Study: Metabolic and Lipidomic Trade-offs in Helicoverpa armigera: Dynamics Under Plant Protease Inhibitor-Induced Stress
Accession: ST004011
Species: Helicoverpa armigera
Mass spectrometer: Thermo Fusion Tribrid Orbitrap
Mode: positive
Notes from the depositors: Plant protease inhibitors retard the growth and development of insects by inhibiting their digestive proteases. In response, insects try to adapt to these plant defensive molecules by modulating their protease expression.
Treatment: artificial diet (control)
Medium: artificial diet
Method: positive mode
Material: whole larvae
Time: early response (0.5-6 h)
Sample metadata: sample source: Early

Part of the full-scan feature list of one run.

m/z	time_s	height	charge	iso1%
749.507	413	4.3e4	-	-
629.418	413	4.1e4	-	-
478.387	413	3.9e4	-	-
556.422	413	3.9e4	-	-
703.526	415	8.9e5	1	46
725.508	415	5.1e5	1	48
613.483	415	3.6e5	-	-
629.478	415	2.3e5	1	44
557.457	415	1.4e5	1	40
611.468	415	1.1e5	1	38
373.233	415	9.2e4	-	-
687.533	415	7.0e4	1	46
312.326	415	6.9e4	-	-
804.538	415	5.2e4	-	-
989.452	415	4.4e4	1	55
816.478	415	4.2e4	-	-
565.351	415	4.2e4	-	-
747.490	417	1.7e5	1	51
631.456	417	1.1e5	1	62
428.385	417	9.7e4	-	-
498.901	417	9.6e4	-	-
537.299	417	6.0e4	-	-
582.437	417	5.9e4	-	-
352.898	417	5.1e4	-	-
698.521	417	4.6e4	1	46
544.339	417	3.9e4	-	-
399.248	417	3.7e4	-	-
500.468	419	5.6e5	1	37
339.345	419	3.5e5	-	-
835.530	419	2.0e5	-	-
655.498	419	1.6e5	-	-
669.471	419	1.5e5	-	-
362.926	419	1.0e5	-	-
333.167	419	5.7e4	-	-
488.395	419	5.6e4	-	-
482.421	419	4.8e4	-	-
667.455	419	4.7e4	-	-
787.533	419	4.6e4	-	-
426.467	421	2.1e5	1	24
659.450	421	8.1e4	1	58
510.356	421	5.8e4	-	-
493.350	421	5.4e4	-	-
1008.735	421	5.1e4	-	-
420.885	423	8.3e4	-	-
726.023	423	5.1e4	-	-
894.574	423	5.0e4	1	59
899.529	423	4.5e4	-	-
406.329	424	9.5e5	1	24
654.495	424	3.8e5	-	-
552.403	424	3.8e5	1	32
457.287	424	1.5e5	1	28
488.873	424	6.2e4	-	-
556.531	424	6.1e4	-	-
651.495	426	8.7e4	1	57
786.529	426	6.6e4	-	-
782.570	426	5.2e4	-	-
306.852	426	4.9e4	-	-
384.347	428	7.4e5	1	27
544.364	428	2.3e5	1	35
878.579	428	1.8e5	1	53
574.385	428	1.6e5	1	29
365.341	428	1.3e5	-	-
379.248	428	1.2e5	-	-
819.584	428	9.7e4	-	-
554.515	428	9.6e4	1	29
662.500	428	9.5e4	1	40
906.546	428	9.5e4	1	37
405.334	428	8.8e4	-	-
704.010	428	7.6e4	-	-
883.534	428	7.6e4	1	60
673.478	428	4.6e4	-	-
473.363	428	4.6e4	-	-
817.521	428	4.4e4	-	-
578.418	428	4.0e4	-	-
1007.723	428	3.9e4	-	-
633.471	430	1.5e5	1	40
456.419	430	1.0e5	-	-
681.495	430	9.6e4	2	84
697.537	430	9.0e4	1	54
407.367	430	8.4e4	-	-
461.374	430	8.3e4	-	-
434.379	430	7.5e4	-	-
962.634	430	6.0e4	-	-
796.511	430	5.7e4	-	-
542.322	430	5.6e4	-	-
828.538	430	5.4e4	1	52
629.518	430	5.0e4	-	-
639.458	430	5.0e4	-	-
340.348	430	4.4e4	-	-
401.341	430	4.3e4	-	-
818.494	430	4.0e4	-	-
597.450	430	3.9e4	-	-
640.516	430	3.8e4	-	-
419.351	430	3.8e4	-	-
856.568	430	3.7e4	-	-
374.342	432	6.8e5	1	30
455.293	432	5.6e5	1	28
629.439	432	4.5e5	1	40
625.487	432	3.5e5	1	13
310.310	432	2.3e5	1	24
617.476	432	2.2e5	1	52
507.306	432	2.0e5	1	31
577.483	432	2.0e5	1	46
651.422	432	1.8e5	1	26
299.273	432	1.6e5	1	24
271.242	432	1.6e5	-	-
283.242	432	1.2e5	-	-
701.509	432	9.3e4	1	46
514.411	432	8.7e4	-	-
269.226	432	8.5e4	-	-
522.356	432	7.5e4	-	-
313.289	432	6.8e4	-	-
329.320	432	6.8e4	-	-
719.520	432	6.7e4	-	-
425.378	432	6.5e4	-	-
259.242	432	6.5e4	-	-
356.352	432	5.7e4	-	-
771.501	432	5.7e4	-	-
435.348	432	4.7e4	-	-
243.211	432	4.3e4	-	-
255.211	432	4.2e4	-	-
655.453	432	4.2e4	-	-
410.856	432	3.9e4	-	-
966.689	432	3.9e4	-	-
563.429	432	3.9e4	-	-
478.423	434	4.9e5	1	33
818.532	434	3.9e5	1	51
462.394	434	3.5e5	1	32
638.500	434	3.3e5	-	-
558.437	434	2.8e5	1	38
966.631	434	2.4e5	1	69
971.587	434	1.7e5	1	78
257.226	434	1.2e5	1	24
593.287	434	1.1e5	-	-
275.237	434	8.9e4	-	-
659.482	434	8.7e4	2	88
301.253	434	7.4e4	-	-
448.379	434	7.0e4	-	-
582.473	434	6.8e4	-	-
589.446	434	6.7e4	-	-
519.366	434	5.1e4	-	-
261.221	434	4.9e4	-	-
357.302	434	4.8e4	-	-
289.253	434	4.4e4	-	-
327.305	434	4.0e4	-	-
652.515	434	4.0e4	-	-
525.299	435	1.9e5	-	-
456.427	435	1.3e5	-	-
311.185	435	1.1e5	-	-
593.479	435	1.0e5	1	42
816.518	435	9.1e4	-	-
852.622	435	8.2e4	1	57
661.274	435	7.9e4	-	-
745.536	435	5.5e4	-	-
778.540	435	5.3e4	-	-
342.337	435	4.8e4	-	-
699.493	435	4.6e4	-	-
835.589	435	4.5e4	1	72
511.361	435	4.0e4	-	-
624.484	437	8.2e5	-	-
723.553	437	1.7e5	1	47
677.511	437	1.6e5	1	41
637.469	437	1.3e5	2	65
606.472	437	7.3e4	-	-
754.503	437	6.7e4	-	-
559.473	437	4.6e4	-	-
657.514	437	3.9e4	-	-
794.534	439	5.6e5	1	44
679.527	439	1.6e5	1	45
639.503	439	1.4e5	-	-
560.432	439	9.5e4	-	-
748.513	439	9.0e4	1	48
615.957	439	7.1e4	-	-
736.492	439	6.2e4	-	-
754.547	439	5.2e4	-	-
619.482	439	4.8e4	-	-
883.608	439	4.7e4	-	-
341.305	441	2.5e5	1	23
397.272	441	1.8e5	-	-
443.268	441	1.4e5	1	27
511.256	441	1.3e5	1	24
648.390	441	1.2e5	1	50
437.342	441	1.1e5	1	39
579.243	441	8.9e4	-	-
752.487	441	8.0e4	-	-
707.559	441	7.3e4	-	-
376.342	441	6.5e4	-	-
801.577	441	6.5e4	-	-
742.637	441	5.9e4	-	-
1006.720	441	5.6e4	-	-
517.273	441	4.5e4	-	-
449.285	443	5.7e5	1	22
359.316	443	3.3e5	1	25
806.555	443	2.6e5	1	48
593.442	443	1.3e5	2	70
790.560	445	7.4e5	1	46
502.411	445	1.7e5	1	34
992.741	445	1.1e5	1	76
661.466	445	7.8e4	1	43
746.535	445	7.5e4	1	57
643.455	445	6.9e4	-	-
761.519	445	6.4e4	-	-
298.310	445	5.4e4	-	-
670.526	446	2.6e5	1	44
780.555	446	1.8e5	1	47
507.366	446	1.7e5	1	27
774.529	446	1.6e5	1	48
615.500	446	7.3e4	1	56
656.511	446	6.6e4	-	-
850.605	446	6.2e4	-	-
744.519	446	4.7e4	-	-
832.571	448	5.4e5	1	53
571.429	448	1.1e5	2	61
854.553	448	9.8e4	-	-
576.328	448	6.2e4	-	-
822.610	448	4.6e4	-	-
557.562	448	4.4e4	-	-
319.299	448	4.0e4	-	-
703.526	450	9.9e5	1	50
336.326	450	4.3e5	1	23
684.542	450	3.7e5	1	45
725.508	450	2.4e5	1	43
358.308	450	1.7e5	-	-
990.725	450	1.3e5	-	-
482.457	450	1.0e5	-	-
673.503	450	8.3e4	1	47
414.358	450	7.6e4	-	-
747.489	450	5.1e4	1	50
671.646	450	4.7e4	-	-
423.285	450	4.1e4	-	-
790.524	450	3.9e4	-	-
528.426	452	1.3e5	1	35
549.416	452	1.0e5	2	61
675.481	452	9.8e4	1	50
377.341	452	6.0e4	-	-
624.848	452	4.9e4	-	-
851.608	452	4.0e4	-	-
533.382	454	1.9e5	1	36
675.518	454	1.5e5	1	44
527.403	454	9.1e4	2	52
634.877	454	6.3e4	-	-
653.536	454	6.3e4	-	-
855.558	454	6.1e4	1	44
395.388	454	5.4e4	-	-
702.864	454	4.4e4	-	-
590.515	456	2.7e5	1	41
788.545	456	2.4e5	1	48
820.548	456	1.2e5	-	-
641.551	456	8.7e4	1	47
699.553	456	6.9e4	1	50
665.497	457	3.9e5	1	43
615.460	457	3.8e5	1	38
840.574	457	2.3e5	1	49
663.533	457	2.0e5	1	44
660.542	457	1.6e5	1	45
991.729	457	7.8e4	-	-
623.508	457	4.9e4	-	-
947.503	459	2.2e5	1	55
955.592	459	1.9e5	1	70
969.485	459	1.8e5	1	46
950.636	459	1.6e5	1	53
631.494	459	1.1e5	1	44
991.467	459	8.3e4	-	-
505.390	459	7.3e4	2	53
470.421	459	5.0e4	-	-
1059.455	459	4.1e4	-	-
673.493	459	3.9e4	-	-
309.203	459	3.9e4	-	-
440.446	461	1.4e5	1	33
436.342	461	8.2e4	-	-
997.696	461	7.7e4	-	-
673.466	461	6.1e4	1	42
942.548	463	5.3e5	1	45
494.361	463	3.0e5	1	29
353.341	463	1.8e5	1	25
661.517	463	1.8e5	1	43
429.240	463	1.6e5	1	24
725.569	463	1.4e5	1	54
490.426	463	6.8e4	-	-
435.322	463	6.3e4	-	-
337.274	463	5.3e4	-	-
546.346	465	1.0e6	1	33
539.315	465	8.7e5	1	30
607.302	465	3.8e5	1	35
675.290	465	2.5e5	1	36
279.159	465	2.2e5	1	20
397.383	465	1.9e5	-	-
691.513	465	1.4e5	1	40
743.277	465	1.4e5	1	34
686.558	465	1.2e5	1	40
756.563	465	1.2e5	1	46
597.273	465	1.1e5	1	38
551.302	465	7.2e4	-	-
811.265	465	7.1e4	1	39
580.341	465	6.9e4	1	41
573.284	465	6.3e4	-	-
665.261	465	6.3e4	1	32
1055.640	465	6.1e4	-	-
512.395	465	4.7e4	-	-
295.263	467	1.4e5	1	21
563.373	467	1.3e5	-	-
995.681	467	1.1e5	1	65
530.351	467	1.1e5	1	39
776.545	467	8.2e4	1	59
312.290	467	6.5e4	-	-
879.252	467	4.9e4	1	43
733.249	467	4.8e4	-	-
581.384	467	4.7e4	-	-
687.531	468	4.8e5	1	44
706.546	468	3.2e5	1	21
263.237	468	1.1e5	1	23
907.511	468	1.0e5	1	50
658.526	468	4.7e4	-	-
540.427	468	3.8e4	-	-
496.376	470	1.9e5	1	30
993.665	470	1.3e5	1	62
371.316	472	8.7e5	1	24
470.457	472	2.9e5	1	40
669.471	472	2.8e5	1	47
780.555	472	2.8e5	1	48
664.515	472	2.3e5	1	39
448.379	472	2.1e5	1	35
616.531	472	1.5e5	1	39
772.514	472	9.5e4	1	49
326.342	472	6.4e4	-	-
453.334	472	5.9e4	-	-
259.190	472	5.0e4	-	-
388.342	472	4.7e4	-	-
792.576	474	5.7e5	1	49
393.298	474	3.9e5	1	24
820.548	474	2.5e5	-	-
738.508	474	2.4e5	1	52
681.543	474	8.2e4	-	-
757.522	474	5.7e4	-	-
439.340	474	4.6e4	-	-
822.553	474	4.3e4	-	-
331.321	474	4.3e4	-	-
390.781	474	4.0e4	-	-
950.636	476	4.7e5	1	66
828.482	476	1.7e5	1	52
966.632	476	7.1e4	1	62
971.589	476	4.0e4	-	-
955.592	478	3.3e5	1	62
754.503	478	2.5e5	1	50
567.381	478	2.4e5	1	32
818.532	478	1.5e5	-	-
971.564	478	9.7e4	1	69
545.399	478	8.3e4	1	42
750.529	478	5.1e4	-	-
821.551	479	1.4e5	-	-
801.574	479	1.3e5	-	-
587.468	479	5.0e4	-	-
659.500	479	4.0e4	-	-
888.535	479	3.7e4	-	-
368.425	481	3.3e5	1	35
437.324	481	1.6e5	1	23
633.485	483	7.0e4	1	37
593.396	483	6.0e4	-	-
579.499	483	5.0e4	-	-
712.492	483	3.9e4	-	-
991.649	485	6.3e4	-	-
530.506	487	1.0e5	-	-
668.510	487	9.4e4	1	51
541.353	487	7.3e4	1	35
728.488	487	4.0e4	-	-
370.368	487	4.0e4	-	-
770.534	489	1.1e5	1	41
442.353	490	2.1e5	1	24
401.339	490	4.7e4	-	-
529.502	492	5.4e5	-	-
379.357	492	9.8e4	1	34
645.497	492	6.2e4	-	-
507.366	494	9.9e4	1	29
476.374	494	5.1e4	-	-
309.203	494	4.6e4	-	-
551.425	496	9.3e4	1	50
502.410	496	4.7e4	-	-
340.357	498	1.9e5	1	38
568.428	498	1.3e5	1	50
454.462	498	1.2e5	1	41
685.516	498	7.4e4	-	-
612.510	498	5.4e4	-	-
679.526	499	5.3e5	1	41
1006.662	499	1.6e5	1	63
1011.618	499	1.4e5	1	68
454.498	499	1.4e5	1	34
389.339	499	7.0e4	-	-
367.357	501	2.0e5	1	33
362.926	501	1.4e5	-	-
732.563	501	1.2e5	1	38
566.889	501	1.2e5	-	-
634.876	501	8.1e4	-	-
488.872	501	7.9e4	-	-
414.868	501	6.0e4	-	-
582.546	501	5.9e4	-	-
657.470	501	5.4e4	-	-
353.232	501	5.1e4	-	-
394.353	501	4.9e4	-	-
747.567	501	4.5e4	-	-
614.819	501	4.4e4	-	-
